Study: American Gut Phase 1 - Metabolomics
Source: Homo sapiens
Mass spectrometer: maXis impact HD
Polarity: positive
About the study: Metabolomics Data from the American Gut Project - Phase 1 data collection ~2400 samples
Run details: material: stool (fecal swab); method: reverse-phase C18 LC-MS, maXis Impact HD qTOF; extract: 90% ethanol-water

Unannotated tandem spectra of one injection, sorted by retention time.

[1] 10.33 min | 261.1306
Mass: 80.946,90.977,147.075,150.095,160.117,195.002,214.102,216.023,219.136,243.126,261.129
INTENSITY: 286,429,411,411,376,447,644,465,555,286,10000

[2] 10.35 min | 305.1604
Mass: 80.050,91.053,101.072,104.009,155.967,156.993,168.037,169.034,170.032,171.996,172.082,190.020,191.016,191.097,201.093,212.239,235.130,258.000,259.002,303.057,303.142,305.158
INTENSITY: 491,1434,511,1022,943,530,530,648,491,452,530,2063,550,354,413,2397,491,413,452,373,609,10000

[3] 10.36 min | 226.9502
Mass: 83.083,85.098,90.977,91.981,92.980,102.061,108.988,114.090,148.083,149.131,158.963,159.971,161.977,185.106,186.111,187.090,211.098,212.095,226.951
INTENSITY: 148,161,10000,268,154,248,114,181,168,268,3276,148,248,114,114,175,134,121,436

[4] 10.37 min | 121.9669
Mass: 83.060,121.966
INTENSITY: 1257,10000

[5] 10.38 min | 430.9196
Mass: 90.977,147.016,158.966,159.966,167.069,170.035,175.105,195.974,226.952,229.007,297.148,314.986,336.335,359.973,363.186,386.069,427.290,428.301,428.358,429.290,429.318,429.371
INTENSITY: 2174,913,1152,826,544,696,630,609,10000,478,522,565,522,565,804,544,435,956,782,1022,1957,478

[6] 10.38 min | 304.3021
Mass: 87.978,91.055,104.008,122.083,125.032,143.116,145.025,145.075,147.015,158.963,162.111,168.045,170.028,175.037,190.024,192.012,212.237,213.239,216.004,259.009,261.147,304.302
INTENSITY: 665,2473,425,798,665,612,585,452,532,745,479,1383,1223,612,878,638,1356,1676,505,532,532,10000

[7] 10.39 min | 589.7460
Mass: 90.975,132.982,196.141,199.129,209.012,311.144,318.990,340.225,354.893,355.240,397.991,436.311,455.059,472.954,489.306,534.317,551.957,585.971,586.310,587.417,587.490,587.542
INTENSITY: 1869,1377,853,1377,885,721,1147,688,754,1016,1672,1049,1016,885,787,721,721,1115,1049,1639,1836,10000

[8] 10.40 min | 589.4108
Mass: 123.049,153.079,180.956,191.077,200.958,214.159,226.956,233.028,247.051,310.313,316.094,320.869,321.220,352.902,420.940,555.344,586.084,586.428,586.487,587.044,587.432,587.552
INTENSITY: 897,1130,1262,930,1561,1262,2791,1163,897,864,964,930,997,997,1063,997,1030,1495,1495,1096,1362,10000

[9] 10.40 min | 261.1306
Mass: 90.976,125.069,126.029,135.092,149.066,153.102,160.011,193.085,215.123,261.133
INTENSITY: 894,501,1234,644,340,501,340,483,322,10000

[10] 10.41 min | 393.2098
Mass: 90.977,138.937,158.964,175.072,184.982,190.004,192.027,195.120,223.116,245.142,284.135,336.176,391.199,393.210
INTENSITY: 1292,540,2493,630,660,1141,1201,601,630,901,1171,1351,3484,10000

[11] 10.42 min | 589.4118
Mass: 90.976,98.986,200.140,227.954,231.193,301.014,310.219,312.224,377.195,383.219,400.958,441.048,459.038,478.151,542.394,550.984,562.832,586.484,587.064,587.417,587.546,589.411
INTENSITY: 1122,859,549,597,573,740,883,573,692,573,907,620,907,859,668,573,740,597,573,1504,5156,10000

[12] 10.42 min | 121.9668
Mass: 80.949,96.077,121.967
INTENSITY: 1445,1111,10000

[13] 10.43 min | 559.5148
Mass: 87.049,101.071,120.984,124.087,158.964,186.994,190.018,204.903,219.060,220.142,226.950,245.213,288.934,336.985,352.232,444.735,457.286,460.030,469.313,486.427,487.441,559.518
INTENSITY: 865,785,624,523,905,523,523,563,543,684,1731,664,583,765,664,745,583,724,745,1066,945,10000

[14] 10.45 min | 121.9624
Mass: 77.036,81.054,82.069
INTENSITY: 10000,5000,4739

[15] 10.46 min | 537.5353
Mass: 90.976,101.070,168.051,233.030,233.075,234.018,239.984,248.993,268.989,281.298,282.280,283.284,284.251,298.975,299.313,368.997,371.687,387.163,477.248,479.318,489.814,537.541
INTENSITY: 2891,737,850,935,708,737,793,793,822,1729,10000,1926,680,1360,1643,850,822,793,850,1077,963,6006

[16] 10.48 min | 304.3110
Mass: 80.048,81.928,91.053,92.056,123.118,133.096,147.017,151.015,168.036,170.030,189.991,190.031,193.130,199.109,207.067,212.236,245.124,258.010,259.001,287.155,301.889,302.306
INTENSITY: 1627,1937,6277,3101,2170,1627,5969,3875,10000,3875,1782,3101,2170,1706,2092,5816,2635,5424,2092,2480,2092,1860

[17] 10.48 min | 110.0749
Mass: 94.063,110.071
INTENSITY: 660,10000

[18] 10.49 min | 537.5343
Mass: 89.057,162.996,178.979,184.884,204.045,205.058,213.984,226.947,230.983,233.033,281.259,281.298,282.280,283.285,284.288,299.307,300.316,387.231,477.221,479.326,520.533,537.538
INTENSITY: 325,664,221,199,199,214,192,487,295,295,251,1985,10000,2089,273,2754,539,199,207,635,199,7314

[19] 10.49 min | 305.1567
Mass: 91.055,92.060,101.076,147.014,168.039,169.035,170.031,171.998,190.022,191.016,192.031,212.239,213.238,258.015,279.097,303.147,305.157
INTENSITY: 1436,278,695,663,339,849,1096,339,1127,355,525,1821,432,401,309,663,10000

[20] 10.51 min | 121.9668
Mass: 98.947,121.967
INTENSITY: 1505,10000

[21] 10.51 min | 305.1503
Mass: 87.976,90.971,91.053,104.007,108.997,132.993,150.996,155.964,160.980,162.906,165.012,168.040,170.029,175.142,191.016,209.118,214.241,226.162,238.079,258.009,259.972,303.134
INTENSITY: 3430,2626,10000,2116,1459,1971,1679,1533,1459,2262,1459,7515,5253,2262,1605,1167,2481,2116,1605,2408,1825,1167

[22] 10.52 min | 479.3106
Mass: 90.977,124.932,140.069,147.014,226.954,229.085,251.963,276.041,280.000,301.138,311.137,340.952,342.861,343.224,351.207,362.924,409.332,414.130,421.192,426.717,450.386,476.261
INTENSITY: 4309,3539,4309,3846,3539,4154,3846,3691,4460,3076,7077,4309,4460,3076,3231,5846,3846,3076,3231,3076,3231,10000
